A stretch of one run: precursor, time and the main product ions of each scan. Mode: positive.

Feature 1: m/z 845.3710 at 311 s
n Mass abundance
1 111.004 0.056
2 354.161 0.444
3 355.162 0.086
4 372.169 0.028
5 416.158 0.089
6 417.156 0.030
7 434.172 0.189
8 435.175 0.039
9 437.191 1.000
10 438.194 0.135
11 439.199 0.022

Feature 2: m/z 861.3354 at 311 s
n Mass abundance
1 186.018 0.185
2 361.091 0.182
3 362.116 0.165
4 388.135 0.568
5 389.133 0.188
6 390.115 0.353
7 406.146 1.000
8 409.133 0.234
9 424.160 0.389
10 425.161 0.244
11 432.125 0.409
12 433.105 0.191
13 437.184 0.571
14 448.138 0.386
15 450.138 0.429
16 451.150 0.350
17 453.163 0.340
18 454.149 0.185
19 456.155 0.178
20 468.142 0.277
21 469.166 0.191
22 513.174 0.218

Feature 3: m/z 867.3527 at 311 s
n Mass abundance
1 124.993 0.073
2 132.986 0.340
3 243.970 0.065
4 269.021 0.072
5 286.939 0.064
6 351.130 0.064
7 390.128 0.065
8 396.132 0.093
9 397.058 0.064
10 437.188 0.200
11 438.140 0.107
12 438.206 0.089
13 453.166 1.000
14 454.168 0.233
15 454.228 0.065
16 455.166 0.185
17 455.285 0.069
18 456.150 0.657
19 457.156 0.175
20 459.170 0.067
21 471.158 0.087
22 513.166 0.071

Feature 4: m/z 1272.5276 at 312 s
n Mass abundance
1 380.125 0.240
2 388.135 0.493
3 389.144 0.253
4 406.149 0.780
5 407.152 0.378
6 408.138 0.421
7 424.158 0.382
8 432.125 0.556
9 433.123 0.326
10 434.143 0.283
11 450.138 1.000
12 451.142 0.727
13 453.154 0.661
14 456.152 0.431
15 457.148 0.276
16 468.147 0.819
17 469.157 0.622
18 471.168 0.500
19 472.176 0.385
20 513.181 0.809
21 514.177 0.270
22 846.329 0.444

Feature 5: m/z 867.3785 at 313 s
n Mass abundance
1 132.986 0.062
2 144.009 0.041
3 259.060 0.045
4 279.044 0.042
5 290.141 0.040
6 331.025 0.051
7 338.732 0.038
8 371.111 0.048
9 396.135 0.045
10 432.135 0.039
11 437.190 0.148
12 450.452 0.044
13 452.736 0.039
14 453.054 0.039
15 453.165 1.000
16 454.166 0.220
17 455.166 0.140
18 456.159 0.089
19 456.538 0.042
20 457.147 0.042
21 618.137 0.040
22 684.027 0.038

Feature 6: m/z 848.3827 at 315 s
n Mass abundance
1 104.994 0.112
2 128.963 0.153
3 226.952 0.099
4 275.921 0.110
5 350.113 0.092
6 351.339 0.097
7 372.193 0.144
8 374.188 0.095
9 434.177 0.142
10 435.168 0.108
11 437.191 1.000
12 438.118 0.101
13 438.190 0.340
14 456.156 0.123
15 457.147 0.110
16 459.188 0.090
17 554.556 0.114
18 608.702 0.090
19 663.912 0.123
20 744.659 0.095
21 748.351 0.095
22 808.470 0.112

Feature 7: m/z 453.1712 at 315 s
n Mass abundance
1 51.972 0.088
2 130.955 0.101
3 138.957 0.110
4 143.005 0.070
5 150.025 0.074
6 171.854 0.067
7 180.078 1.000
8 181.082 0.194
9 189.131 0.072
10 213.134 0.085
11 231.900 0.088
12 237.060 0.056
13 266.127 0.085
14 340.112 0.203
15 340.145 0.072
16 341.110 0.081
17 341.229 0.077
18 359.263 0.056
19 365.218 0.056
20 366.829 0.072
21 373.123 0.061
22 413.167 0.063

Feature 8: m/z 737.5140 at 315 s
n Mass abundance
1 132.986 0.615
2 175.031 0.662
3 232.901 0.646
4 257.117 0.646
5 267.089 0.662
6 267.138 0.461
7 292.111 0.523
8 305.212 0.754
9 338.964 0.461
10 339.191 0.461
11 394.157 0.508
12 404.134 0.739
13 412.508 0.631
14 437.187 1.000
15 454.458 0.554
16 481.788 0.461
17 485.539 0.523
18 486.781 0.569
19 494.757 0.477
20 527.741 0.662
21 610.064 1.000
22 736.011 0.477

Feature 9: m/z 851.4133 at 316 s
n Mass abundance
1 172.110 0.144
2 243.138 0.152
3 326.846 0.160
4 346.699 0.171
5 380.941 0.136
6 410.981 0.121
7 437.192 1.000
8 437.251 0.171
9 438.193 0.280
10 444.869 0.152
11 542.970 0.202
12 550.986 0.152
13 568.233 0.167
14 574.890 0.132
15 584.974 0.144
16 621.770 0.163
17 636.779 0.117
18 675.983 0.144
19 682.519 0.148
20 704.787 0.125
21 718.785 0.163
22 808.004 0.148

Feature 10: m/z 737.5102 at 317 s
n Mass abundance
1 309.385 0.062
2 314.210 0.058
3 319.888 0.069
4 323.118 0.078
5 327.072 0.075
6 338.898 0.058
7 344.309 0.061
8 366.890 0.056
9 389.319 0.070
10 410.029 0.075
11 413.260 0.080
12 421.424 0.067
13 438.197 0.059
14 442.177 0.066
15 563.389 0.055
16 570.327 0.061
17 574.374 0.055
18 582.767 0.059
19 623.061 0.058
20 626.399 0.097
21 672.598 0.062
22 737.503 1.000

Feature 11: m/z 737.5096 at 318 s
n Mass abundance
1 296.217 0.103
2 302.208 0.071
3 313.202 0.069
4 330.939 0.079
5 339.304 0.089
6 437.165 0.077
7 437.195 0.095
8 438.192 0.089
9 447.782 0.093
10 449.401 0.079
11 456.194 0.073
12 458.122 0.123
13 528.903 0.081
14 538.845 0.079
15 539.178 0.083
16 545.380 0.091
17 563.701 0.073
18 591.012 0.077
19 602.017 0.156
20 693.377 0.077
21 735.366 0.087
22 737.499 1.000

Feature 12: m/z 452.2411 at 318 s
n Mass abundance
1 101.947 0.113
2 120.050 0.118
3 128.015 0.099
4 175.194 0.135
5 179.165 0.135
6 180.079 1.000
7 181.081 0.316
8 182.091 0.132
9 194.085 0.124
10 216.122 0.148
11 265.173 0.124
12 268.206 0.132
13 317.840 0.143
14 336.097 0.124
15 338.894 0.146
16 341.122 0.143
17 342.104 0.115
18 360.260 0.132
19 366.855 0.102
20 376.101 0.121
21 408.938 0.154
22 416.852 0.102

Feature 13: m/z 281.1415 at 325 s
n Mass abundance
1 68.044 0.255
2 103.043 0.428
3 105.065 0.979
4 133.063 1.000
5 139.998 0.051
6 158.093 0.479
7 165.050 0.541
8 174.891 0.326
9 179.960 0.255
10 180.923 0.469
11 197.116 0.490
12 203.917 0.653

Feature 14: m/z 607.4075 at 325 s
n Mass abundance
1 95.083 0.353
2 140.069 0.323
3 141.136 0.402
4 210.966 0.422
5 226.947 0.225
6 288.090 0.402
7 338.125 0.323
8 359.237 0.382
9 379.773 0.265
10 420.837 0.373
11 434.141 0.363
12 437.194 0.284
13 469.068 0.245
14 475.200 0.392
15 475.764 0.225
16 505.006 0.480
17 519.756 0.480
18 528.784 0.304
19 560.186 0.294
20 587.317 0.255
21 605.314 0.373
22 607.404 1.000

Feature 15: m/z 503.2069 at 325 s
n Mass abundance
1 53.017 0.042
2 83.991 0.035
3 104.914 0.038
4 114.127 0.040
5 125.918 0.040
6 133.075 0.099
7 147.126 0.047
8 149.014 0.037
9 153.061 0.037
10 158.071 0.044
11 180.079 1.000
12 181.082 0.131
13 195.091 0.038
14 205.074 0.095
15 212.053 0.035
16 236.117 0.881
17 237.119 0.374
18 238.119 0.035
19 264.066 0.039
20 267.210 0.036
21 268.089 0.862
22 269.094 0.213

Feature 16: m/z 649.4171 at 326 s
n Mass abundance
1 249.106 0.506
2 273.049 0.405
3 285.882 0.430
4 305.957 0.861
5 324.002 0.405
6 341.236 0.570
7 380.945 0.456
8 398.905 0.418
9 401.857 0.836
10 427.996 0.620
11 437.192 0.785
12 438.223 0.418
13 467.199 0.595
14 492.749 0.405
15 503.334 0.506
16 524.659 0.494
17 563.427 0.633
18 577.154 0.456
19 603.407 1.000
20 605.417 0.785
21 609.061 0.532
22 617.213 0.506

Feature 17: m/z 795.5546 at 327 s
n Mass abundance
1 110.937 0.963
2 189.024 0.593
3 203.065 0.556
4 226.947 0.760
5 244.167 0.704
6 273.954 0.852
7 296.238 0.722
8 305.184 0.760
9 392.866 0.407
10 430.523 0.834
11 437.196 1.000
12 438.218 0.889
13 438.881 0.315
14 470.206 0.611
15 499.021 0.482
16 567.127 0.760
17 578.110 0.333
18 657.048 0.908
19 698.660 0.556
20 774.217 0.722
21 793.380 0.296
22 793.491 0.519

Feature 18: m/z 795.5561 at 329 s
n Mass abundance
1 154.097 0.178
2 179.112 0.203
3 329.225 0.141
4 333.664 0.301
5 375.071 0.147
6 384.258 0.172
7 399.391 0.178
8 424.843 0.221
9 437.162 0.264
10 443.698 0.147
11 451.264 0.313
12 478.011 0.172
13 520.428 0.282
14 548.774 0.239
15 574.122 0.325
16 581.086 0.221
17 583.122 0.203
18 673.755 0.153
19 704.713 0.141
20 765.337 0.233
21 779.904 0.209
22 795.547 1.000

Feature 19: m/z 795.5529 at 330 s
n Mass abundance
1 158.955 0.556
2 310.910 0.667
3 337.101 0.651
4 338.968 0.587
5 345.119 0.508
6 346.107 0.714
7 403.231 0.587
8 414.820 0.540
9 429.170 0.730
10 437.178 0.556
11 460.789 0.810
12 465.119 0.619
13 543.059 0.492
14 561.280 0.556
15 620.779 0.492
16 635.534 0.508
17 661.034 0.508
18 693.048 0.714
19 741.074 0.492
20 776.390 0.508
21 782.514 0.714
22 793.123 1.000

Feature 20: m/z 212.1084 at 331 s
n Mass abundance
1 92.056 0.123
2 105.031 0.348
3 105.049 0.109
4 106.036 0.121
5 119.040 0.116
6 121.009 0.085
7 123.038 0.095
8 129.069 0.100
9 137.023 0.104
10 153.068 0.085
11 154.067 0.102
12 155.074 0.116
13 156.991 0.121
14 169.071 0.116
15 178.905 0.097
16 180.046 0.121
17 180.078 1.000
18 181.087 0.116
19 182.087 0.085
20 183.090 0.081
21 194.088 0.109
22 201.017 0.121

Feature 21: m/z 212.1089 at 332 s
n Mass abundance
1 51.022 0.061
2 77.037 0.069
3 82.949 0.071
4 91.051 0.059
5 96.089 0.051
6 98.911 0.050
7 105.034 0.693
8 106.034 0.062
9 120.043 0.055
10 130.075 0.067
11 144.076 0.061
12 151.056 0.058
13 156.080 0.061
14 161.950 0.062
15 170.095 0.063
16 180.080 1.000
17 181.082 0.116
18 182.092 0.057
19 183.101 0.057
20 186.904 0.069
21 197.208 0.059
22 212.106 0.174

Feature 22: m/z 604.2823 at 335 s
n Mass abundance
1 67.043 0.246
2 103.033 0.213
3 107.074 0.193
4 140.051 1.000
5 141.055 0.246
6 156.047 0.500
7 158.058 0.180
8 163.038 0.201
9 180.078 0.344
10 181.078 0.184
11 215.921 0.184
12 224.107 0.316
13 236.115 0.221
14 237.114 0.201
15 240.051 0.287
16 258.843 0.213
17 316.816 0.193
18 337.132 0.623
19 338.136 0.229
20 416.044 0.184
21 430.912 0.229
22 468.709 0.201

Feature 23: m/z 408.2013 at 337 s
n Mass abundance
1 103.871 0.273
2 115.058 0.245
3 128.060 0.269
4 133.057 0.227
5 176.977 0.227
6 211.070 0.389
7 219.822 0.245
8 223.076 0.250
9 235.081 0.389
10 236.074 0.259
11 238.096 0.236
12 244.139 0.245
13 253.125 0.264
14 262.098 0.241
15 272.083 0.504
16 273.091 0.259
17 274.100 0.519
18 275.102 0.713
19 286.097 0.343
20 288.114 1.000
21 290.129 0.417
22 347.113 0.231

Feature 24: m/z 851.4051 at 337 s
n Mass abundance
1 107.966 0.155
2 115.052 0.139
3 226.962 0.132
4 319.382 0.132
5 330.874 0.148
6 358.140 0.116
7 371.172 0.123
8 378.172 0.123
9 410.219 0.148
10 437.191 1.000
11 438.203 0.352
12 438.310 0.219
13 439.191 0.123
14 445.103 0.139
15 459.162 0.142
16 515.915 0.132
17 543.058 0.129
18 603.200 0.129
19 623.230 0.139
20 642.891 0.116
21 808.008 0.116
22 809.047 0.161

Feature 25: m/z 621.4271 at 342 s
n Mass abundance
1 143.093 0.485
2 162.006 0.662
3 172.037 0.662
4 189.118 0.530
5 208.875 0.574
6 211.001 0.530
7 241.151 0.530
8 275.019 0.588
9 275.977 0.765
10 277.103 0.588
11 295.909 0.574
12 319.934 0.530
13 320.109 0.544
14 326.073 0.618
15 341.905 0.500
16 354.833 0.485
17 360.317 0.485
18 375.927 0.544
19 400.481 0.588
20 419.225 0.574
21 462.453 1.000
22 474.749 0.603

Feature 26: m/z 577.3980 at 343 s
n Mass abundance
1 95.093 0.726
2 183.131 0.597
3 196.960 0.645
4 214.931 1.000
5 227.956 0.742
6 250.175 0.774
7 250.906 0.451
8 251.935 0.532
9 268.099 0.645
10 270.985 0.629
11 309.190 0.871
12 321.079 0.532
13 325.840 0.661
14 335.095 0.693
15 343.133 0.532
16 389.242 0.710
17 393.842 0.597
18 408.878 0.710
19 421.503 0.581
20 454.170 0.548
21 527.811 0.581
22 574.438 0.484

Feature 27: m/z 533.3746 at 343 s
n Mass abundance
1 133.984 0.862
2 161.002 1.000
3 180.089 0.588
4 188.924 0.803
5 194.948 0.647
6 226.093 0.588
7 232.052 0.647
8 265.106 0.921
9 292.881 0.882
10 297.872 0.666
11 303.241 0.921
12 310.191 0.588
13 331.353 1.000
14 372.171 0.706
15 378.007 0.882
16 379.239 0.765
17 400.833 0.745
18 404.859 0.725
19 410.050 0.862
20 412.990 0.784
21 452.852 0.666
22 479.171 0.666

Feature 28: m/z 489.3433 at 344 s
n Mass abundance
1 111.130 0.139
2 140.902 0.166
3 149.132 0.147
4 180.079 0.178
5 191.901 0.135
6 196.818 0.154
7 265.019 0.154
8 273.023 0.170
9 277.219 0.154
10 347.824 0.143
11 351.266 0.147
12 354.848 0.224
13 366.258 0.151
14 394.071 0.147
15 414.791 0.154
16 438.190 0.139
17 449.111 0.127
18 473.359 0.151
19 484.207 0.189
20 486.343 0.143
21 487.304 0.185
22 489.341 1.000

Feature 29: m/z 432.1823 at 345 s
n Mass abundance
1 99.052 0.154
2 101.073 0.134
3 105.031 0.399
4 112.076 0.160
5 121.048 0.134
6 170.079 0.137
7 174.061 0.141
8 186.086 0.160
9 187.098 0.222
10 193.916 0.141
11 200.070 0.245
12 213.073 0.141
13 215.090 0.350
14 243.126 0.163
15 259.923 0.177
16 265.190 0.147
17 272.112 1.000
18 273.118 0.288
19 293.869 0.141
20 337.818 0.160
21 340.846 0.199
22 363.346 0.144

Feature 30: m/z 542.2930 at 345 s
n Mass abundance
1 77.047 0.121
2 117.053 0.158
3 141.874 0.126
4 142.005 0.126
5 154.834 0.152
6 158.065 0.126
7 180.079 1.000
8 181.081 0.382
9 210.022 0.129
10 226.075 0.109
11 236.114 0.489
12 237.121 0.259
13 243.117 0.124
14 250.005 0.132
15 268.102 0.126
16 333.999 0.149
17 340.876 0.118
18 347.879 0.112
19 397.099 0.172
20 424.483 0.126
21 512.323 0.124
22 540.414 0.109

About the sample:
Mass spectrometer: maXis
Preparation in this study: Stock compounds (10 mM DMSO) pooled per row into methanol, diluted to 10 µM; Kinetex C18 column, 7 min water-acetonitrile gradient with 0.1% formic acid; Bruker maXis qTOF, positive ESI, data-dependent MS/MS.
Run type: standard
Extract: methanol
Dose: 10 µM
Study: NIH Pharmacologically Active Library
